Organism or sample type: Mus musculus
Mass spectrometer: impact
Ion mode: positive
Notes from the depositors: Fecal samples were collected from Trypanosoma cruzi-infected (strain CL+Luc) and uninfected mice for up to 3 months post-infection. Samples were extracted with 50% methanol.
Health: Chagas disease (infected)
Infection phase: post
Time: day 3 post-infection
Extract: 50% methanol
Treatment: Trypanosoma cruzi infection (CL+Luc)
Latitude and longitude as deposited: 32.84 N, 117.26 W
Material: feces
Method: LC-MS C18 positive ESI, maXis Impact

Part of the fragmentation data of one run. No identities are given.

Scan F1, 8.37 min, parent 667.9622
117.096   435
157.126   242
175.135   380
505.301   200
641.440   244
664.764   606
665.101   1000
665.434   646
665.763   332
666.099   205

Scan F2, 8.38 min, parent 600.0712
87.048   573
89.064   515
115.080   435
117.097   809
133.090   496
175.135   691
331.215   595
389.257   1000
447.293   553
563.382   615

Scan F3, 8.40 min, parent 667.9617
117.096   268
175.136   272
233.180   189
505.302   208
641.435   192
664.450   272
664.762   638
664.972   232
665.101   1000
665.433   735

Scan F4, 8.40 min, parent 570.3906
117.096   952
175.136   401
313.202   493
331.214   346
389.250   477
393.207   371
429.284   394
447.300   383
509.302   454
567.341   1000

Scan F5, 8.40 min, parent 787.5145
99.085   31
117.095   69
157.112   44
158.080   45
175.136   98
447.294   36
505.338   42
681.398   55
739.446   39
787.512   1000

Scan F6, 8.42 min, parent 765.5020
117.096   94
175.136   80
186.127   40
389.257   49
447.294   34
463.250   35
637.378   35
695.412   34
753.460   37
765.499   1000

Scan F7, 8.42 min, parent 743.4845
99.084   36
117.095   89
175.137   61
186.126   49
233.179   32
361.185   37
389.252   36
447.293   37
709.435   41
743.486   1000

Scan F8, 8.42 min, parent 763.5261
99.084   262
103.044   223
117.095   1000
157.125   346
175.137   661
233.180   253
447.296   242
463.253   254
637.380   269
753.461   246

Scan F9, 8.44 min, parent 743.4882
99.086   34
117.096   107
157.108   59
175.137   66
233.178   36
389.254   42
447.294   29
651.396   40
709.436   44
743.487   1000

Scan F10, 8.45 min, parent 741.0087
103.044   472
117.096   1000
157.124   513
175.137   885
186.126   465
233.180   401
389.250   463
447.296   487
477.272   361
535.307   358

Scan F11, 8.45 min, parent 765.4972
117.095   129
157.106   32
157.126   46
175.137   86
233.179   56
389.254   33
521.298   34
695.411   35
753.467   42
765.501   1000

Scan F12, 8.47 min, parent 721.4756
103.043   30
117.095   58
175.138   56
313.202   28
375.200   27
389.251   37
433.241   30
447.294   31
665.409   27
721.473   1000

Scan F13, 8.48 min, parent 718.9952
99.084   284
117.095   1000
157.109   229
175.137   526
233.177   222
389.251   333
433.240   301
447.295   316
549.324   304
607.368   246

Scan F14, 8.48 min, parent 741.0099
99.085   399
115.081   294
117.094   898
157.106   337
175.136   642
233.178   259
447.294   400
737.501   1000
738.009   502
738.505   409

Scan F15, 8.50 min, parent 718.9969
108.089   401
117.096   1000
161.086   653
175.138   818
177.120   403
233.179   468
389.255   551
433.241   457
447.299   597
715.992   438

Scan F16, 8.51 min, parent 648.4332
115.080   105
117.096   96
175.136   112
389.252   114
505.330   59
591.063   69
612.419   299
612.917   140
613.422   68
648.427   1000

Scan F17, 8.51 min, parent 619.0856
87.050   450
117.095   1000
133.089   403
175.136   799
233.178   515
389.252   951
447.294   864
539.304   396
563.378   428
597.344   425

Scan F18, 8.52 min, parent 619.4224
87.050   321
99.086   370
117.096   1000
133.091   320
175.135   485
389.254   530
447.295   613
505.340   312
539.306   395
597.349   313

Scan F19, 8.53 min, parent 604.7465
117.095   1000
133.091   694
175.136   682
313.201   400
331.210   510
389.254   686
437.232   503
447.293   678
505.332   696
553.327   358

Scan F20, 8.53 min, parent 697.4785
99.087   482
117.096   791
133.091   474
157.125   567
175.137   1000
186.127   400
233.177   667
447.252   456
505.302   544
679.420   445

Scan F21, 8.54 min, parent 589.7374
117.095   1000
133.092   905
175.136   657
233.180   579
331.210   476
389.256   727
407.192   373
447.293   622
505.326   546
587.551   771

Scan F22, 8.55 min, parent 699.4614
99.084   34
115.080   38
117.095   68
175.136   60
186.128   32
447.261   33
447.297   42
505.300   36
670.458   37
699.461   1000

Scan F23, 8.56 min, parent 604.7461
117.095   1000
175.138   323
177.115   337
313.202   302
389.252   707
437.241   390
447.289   386
505.334   412
553.317   306
563.375   422

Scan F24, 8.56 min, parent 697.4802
115.078   327
117.096   1000
157.126   361
175.137   583
233.177   554
389.250   347
447.289   410
505.306   516
563.339   586
679.424   355

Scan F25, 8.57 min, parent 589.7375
117.096   898
133.092   659
175.137   673
233.176   493
331.208   639
389.251   860
393.211   805
447.293   1000
563.379   696
567.342   615

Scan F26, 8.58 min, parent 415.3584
123.084   44
151.079   1000
152.082   112
177.094   68
191.110   200
205.125   43

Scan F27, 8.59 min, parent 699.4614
117.059   36
117.094   63
175.136   55
389.249   35
447.267   35
505.302   35
505.332   36
563.341   37
679.421   38
699.461   1000

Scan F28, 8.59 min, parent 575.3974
99.085   390
117.095   637
133.093   385
313.206   414
331.213   621
349.182   463
389.254   1000
447.292   846
505.331   672
563.366   445

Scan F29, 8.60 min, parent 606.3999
117.094   115
175.136   101
177.115   81
389.258   167
437.233   94
447.292   111
505.335   81
604.357   100
604.408   81
606.397   1000

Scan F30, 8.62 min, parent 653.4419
117.095   1000
133.090   717
175.134   618
177.118   608
595.395   413
595.728   468
596.068   401
623.403   432
637.413   340
650.087   375

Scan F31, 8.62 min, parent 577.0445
117.096   95
349.187   76
389.253   155
447.293   159
448.292   74
505.334   118
534.339   74
563.371   116
574.704   70
577.045   1000

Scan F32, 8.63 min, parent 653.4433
89.065   578
99.085   545
115.079   430
117.096   1000
133.089   578
175.135   748
389.242   382
447.292   455
595.401   574
595.736   530

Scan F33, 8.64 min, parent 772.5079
103.044   30
117.095   63
157.106   36
157.126   32
175.136   52
186.126   48
389.250   38
447.293   47
767.485   34
772.507   1000

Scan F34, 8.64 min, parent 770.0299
99.086   581
103.043   333
115.080   311
117.096   1000
157.107   341
175.137   483
186.129   324
233.177   448
389.250   365
593.352   298

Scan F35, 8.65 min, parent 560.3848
117.095   918
175.137   590
313.201   469
331.212   518
363.201   639
371.242   574
389.252   784
447.291   652
505.331   1000
537.333   558

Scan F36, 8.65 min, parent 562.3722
117.095   145
175.136   128
184.894   49
313.210   47
331.213   63
389.253   134
447.293   162
505.340   100
559.371   83
562.370   1000

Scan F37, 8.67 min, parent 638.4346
115.080   329
117.096   1000
133.091   505
175.137   442
177.118   268
331.210   317
389.257   284
447.293   401
621.409   240
635.750   229

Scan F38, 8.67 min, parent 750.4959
117.095   93
175.137   43
233.178   39
389.252   51
549.326   39
747.491   120
747.819   130
748.151   105
748.491   55
750.495   1000

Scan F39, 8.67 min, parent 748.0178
103.045   356
115.079   311
117.095   529
157.108   322
175.137   593
607.365   298
744.847   477
745.181   1000
745.517   536
745.849   298

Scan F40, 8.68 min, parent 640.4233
89.064   71
117.095   169
133.091   59
175.138   101
389.251   141
447.295   121
505.332   78
563.372   75
638.074   64
640.419   1000

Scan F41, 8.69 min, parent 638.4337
117.095   1000
133.091   541
157.127   423
175.136   821
177.115   542
233.178   463
389.251   706
447.296   859
505.336   402
563.383   508

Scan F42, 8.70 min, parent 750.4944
117.095   83
157.107   52
175.136   55
186.128   37
447.293   42
747.487   110
747.814   134
748.160   71
748.491   62
750.494   1000

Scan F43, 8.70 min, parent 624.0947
89.066   273
99.085   277
117.095   521
133.090   499
175.138   394
389.252   284
447.297   467
505.330   311
621.415   328
622.029   1000

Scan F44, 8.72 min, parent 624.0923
99.086   254
117.096   422
133.089   253
175.138   352
389.253   418
447.294   379
505.337   266
540.010   238
563.378   287
622.031   1000

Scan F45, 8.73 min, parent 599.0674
117.096   177
175.137   266
371.246   149
389.251   187
425.247   124
447.293   234
596.059   1000
596.393   825
596.728   565
597.061   264

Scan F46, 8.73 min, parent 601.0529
87.049   117
117.094   195
133.091   147
157.126   130
175.138   160
313.203   122
331.210   113
389.251   201
447.294   195
601.052   1000

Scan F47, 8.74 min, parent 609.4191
89.065   577
99.086   510
115.079   517
117.095   1000
175.137   711
371.242   457
389.254   825
447.296   878
505.335   560
563.378   486

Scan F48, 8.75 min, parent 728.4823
115.080   36
117.096   41
157.127   38
175.136   78
389.219   34
389.254   31
447.261   30
447.295   49
621.378   30
728.482   1000

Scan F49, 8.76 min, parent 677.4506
117.095   211
157.130   81
175.138   139
641.437   208
641.937   192
674.111   239
674.443   549
674.788   195
675.110   148
677.448   1000

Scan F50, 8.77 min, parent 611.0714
117.096   135
133.090   64
331.212   66
389.254   126
393.211   105
447.294   161
505.336   115
563.374   75
567.337   65
611.067   1000

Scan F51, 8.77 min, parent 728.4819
117.096   80
175.137   53
233.178   50
389.220   32
389.248   43
447.300   33
505.300   28
505.334   38
563.345   30
728.482   1000

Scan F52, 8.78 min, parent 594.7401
89.064   442
117.095   1000
133.091   447
175.137   404
233.177   425
389.252   737
447.292   965
505.335   615
581.352   515
591.385   408

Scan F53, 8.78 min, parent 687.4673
87.047   400
89.066   398
99.085   490
117.095   1000
133.090   801
144.080   360
175.134   333
177.115   530
463.288   277
653.410   273

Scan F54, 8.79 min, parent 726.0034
117.096   1000
157.127   517
175.137   654
186.129   346
233.178   456
389.218   430
447.259   383
447.289   326
505.302   419
722.493   477

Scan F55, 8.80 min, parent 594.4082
117.095   817
133.090   468
175.137   495
331.210   503
349.186   407
389.248   1000
447.293   523
476.295   421
505.335   638
563.375   450

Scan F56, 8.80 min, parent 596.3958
117.095   165
133.089   72
175.138   117
313.201   75
371.242   78
389.249   148
447.289   138
505.329   116
563.375   69
596.393   1000

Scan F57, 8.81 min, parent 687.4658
115.081   374
117.095   1000
133.090   681
175.137   540
177.116   453
233.176   600
389.249   483
447.293   502
629.421   416
629.758   443

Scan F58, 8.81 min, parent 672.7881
115.080   53
117.095   141
133.090   98
175.136   71
177.115   67
447.295   73
669.449   244
669.955   182
670.456   1000
670.959   659

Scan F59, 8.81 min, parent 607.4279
117.095   709
133.091   343
175.136   367
389.255   524
393.212   351
447.299   507
505.337   291
567.333   262
605.393   1000
605.722   633

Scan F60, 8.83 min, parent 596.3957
117.095   120
175.136   85
313.199   89
389.251   191
447.290   205
476.301   74
505.335   141
563.382   78
581.354   93
596.392   1000

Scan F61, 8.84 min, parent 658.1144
89.066   387
115.080   407
117.095   1000
133.089   438
157.126   444
175.136   734
177.117   604
319.176   409
389.249   360
447.286   371

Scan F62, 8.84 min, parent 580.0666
87.050   386
117.096   898
175.137   470
331.212   380
371.245   478
389.253   1000
447.289   538
505.332   649
537.329   413
563.378   633

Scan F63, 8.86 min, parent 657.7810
89.066   596
115.078   514
117.095   1000
133.090   556
175.136   465
177.115   572
389.252   532
447.295   440
623.401   382
655.431   489

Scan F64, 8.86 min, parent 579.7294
115.080   441
117.096   930
175.137   604
305.157   472
389.250   820
447.294   1000
448.299   412
454.282   371
505.338   462
576.704   381

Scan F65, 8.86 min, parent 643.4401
89.065   479
117.096   1000
133.090   870
175.134   556
177.117   605
233.180   490
447.288   535
551.335   483
639.397   492
640.422   584

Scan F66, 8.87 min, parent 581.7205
117.096   83
175.133   80
299.142   675
300.146   77
313.197   94
331.208   85
389.254   164
447.293   123
505.332   81
581.718   1000

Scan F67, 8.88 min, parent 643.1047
99.085   472
115.079   328
117.096   1000
133.088   575
157.124   342
175.137   708
389.253   376
447.293   445
505.331   401
640.090   327

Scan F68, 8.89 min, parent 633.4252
117.096   155
175.137   104
389.255   99
447.294   80
505.333   81
630.080   682
630.415   1000
630.748   553
631.086   233
631.409   80

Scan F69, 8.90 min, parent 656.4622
117.095   1000
133.089   474
175.138   492
177.116   362
389.254   506
447.294   531
505.336   453
539.302   336
563.376   416
621.412   330

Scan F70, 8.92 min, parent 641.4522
117.095   1000
133.089   700
175.136   748
233.178   346
389.249   504
447.295   572
505.336   502
611.369   425
639.406   403
639.745   346

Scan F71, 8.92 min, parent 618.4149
117.096   228
175.137   108
389.254   129
447.294   154
505.331   118
615.405   971
615.741   1000
616.074   586
616.408   389
616.746   110

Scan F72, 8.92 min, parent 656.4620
117.096   877
175.136   452
389.253   641
447.295   594
505.338   644
563.377   386
630.412   502
654.088   700
654.425   1000
654.752   435

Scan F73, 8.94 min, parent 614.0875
117.095   527
133.091   389
175.136   339
447.293   336
505.338   271
610.733   268
611.068   236
611.392   1000
611.890   721
612.396   403

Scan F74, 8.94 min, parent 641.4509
117.095   1000
133.089   401
175.137   589
389.251   734
447.297   609
505.341   557
563.380   451
611.360   375
621.417   423
639.414   763

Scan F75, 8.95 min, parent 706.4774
99.087   254
115.081   273
117.095   701
133.089   385
144.081   226
175.138   515
177.115   238
233.178   229
670.461   330
706.468   1000

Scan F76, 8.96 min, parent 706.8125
89.065   639
99.085   605
115.079   587
117.095   1000
133.091   889
144.081   440
175.136   690
177.116   608
233.177   414
670.459   579

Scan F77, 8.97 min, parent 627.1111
117.096   522
175.136   288
223.067   475
299.065   436
355.072   1000
389.253   347
393.211   289
447.296   399
563.373   374
625.391   338

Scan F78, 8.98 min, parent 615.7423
117.096   139
133.090   84
175.136   111
177.116   59
349.185   90
389.249   132
447.293   155
505.334   146
563.377   65
615.740   1000

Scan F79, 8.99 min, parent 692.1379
87.049   449
89.064   405
99.085   502
117.095   1000
133.090   643
157.127   561
175.136   725
177.116   395
447.289   509
505.334   534

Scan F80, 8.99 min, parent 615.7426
117.096   131
133.090   66
175.137   76
349.183   70
389.247   140
447.287   195
476.300   71
505.332   109
563.371   101
615.739   1000

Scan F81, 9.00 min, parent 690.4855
99.085   470
115.080   371
117.094   1000
133.090   794
157.125   390
175.136   823
177.116   450
233.177   379
389.254   342
688.780   380

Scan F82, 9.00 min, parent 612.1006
117.095   765
175.136   379
313.200   382
349.186   652
355.070   504
389.249   1000
407.224   383
447.291   890
505.328   715
563.372   532

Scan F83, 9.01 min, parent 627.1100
223.066   674
285.011   516
299.063   568
355.072   1000
356.071   313
359.030   269
371.101   314
624.737   486
625.072   537
625.402   366

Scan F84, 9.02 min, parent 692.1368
89.066   379
99.085   380
115.079   428
117.096   1000
133.090   887
157.126   363
175.137   641
177.116   460
447.293   435
688.781   406

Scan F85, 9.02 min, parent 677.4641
89.065   490
99.085   551
117.096   986
133.091   1000
157.126   454
175.137   825
177.116   527
377.216   394
637.412   422
674.436   428

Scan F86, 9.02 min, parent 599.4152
117.096   1000
133.091   485
175.138   629
233.180   382
389.251   834
421.242   402
447.291   770
505.331   499
563.378   424
595.363   502

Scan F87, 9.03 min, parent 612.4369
117.095   468
175.136   345
389.251   739
447.290   618
505.332   628
563.367   406
581.349   378
610.063   524
610.396   1000
610.732   477

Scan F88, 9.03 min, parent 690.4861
99.086   458
117.095   1000
133.091   764
175.136   852
177.115   500
389.250   430
447.292   596
505.333   526
688.442   547
688.780   823

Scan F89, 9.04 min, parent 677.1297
87.050   348
89.066   550
99.085   678
115.080   444
117.095   1000
133.090   827
157.125   572
175.136   692
177.117   540
233.180   389

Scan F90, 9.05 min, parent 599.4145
117.096   754
175.136   512
313.202   384
331.210   351
363.199   371
371.244   347
389.255   743
447.295   1000
505.335   661
563.381   415

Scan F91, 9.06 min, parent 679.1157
89.065   54
99.086   52
115.081   53
117.095   158
133.091   122
175.137   147
177.116   64
447.293   75
677.411   70
679.116   1000

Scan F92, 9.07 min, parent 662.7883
87.049   449
89.065   441
117.095   1000
133.091   827
157.126   425
175.137   912
177.117   498
233.178   426
447.294   453
505.336   402

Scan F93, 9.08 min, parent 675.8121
99.086   373
117.096   1000
133.091   693
175.137   814
233.178   389
389.255   463
447.296   653
505.337   515
563.378   504
674.108   413

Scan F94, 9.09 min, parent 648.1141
89.064   430
99.085   542
117.096   1000
133.091   476
157.127   649
175.136   963
177.117   715
389.255   447
447.292   433
645.089   619

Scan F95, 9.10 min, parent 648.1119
89.066   336
99.085   295
117.096   1000
133.090   498
175.137   625
233.178   305
389.253   515
447.295   300
645.091   384
645.419   297

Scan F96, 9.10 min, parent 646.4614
115.079   373
117.095   1000
133.090   743
175.137   931
177.115   451
233.179   430
389.253   464
447.297   587
643.419   357
644.754   588

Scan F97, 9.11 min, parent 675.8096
117.095   509
175.136   385
389.256   438
447.296   510
505.332   448
563.379   318
621.414   310
673.439   789
673.773   1000
674.107   750

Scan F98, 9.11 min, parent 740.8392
87.050   335
99.086   337
117.096   1000
133.090   505
144.082   240
157.126   288
175.136   601
177.115   394
233.178   420
737.492   371

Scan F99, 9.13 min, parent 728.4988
117.095   87
175.137   54
233.178   38
389.252   73
447.293   85
505.336   81
563.378   67
621.421   56
679.464   48
728.499   1000

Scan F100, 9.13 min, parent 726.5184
99.085   406
117.096   1000
133.090   446
175.137   842
233.178   406
389.255   794
447.295   740
505.336   884
563.380   524
621.418   500
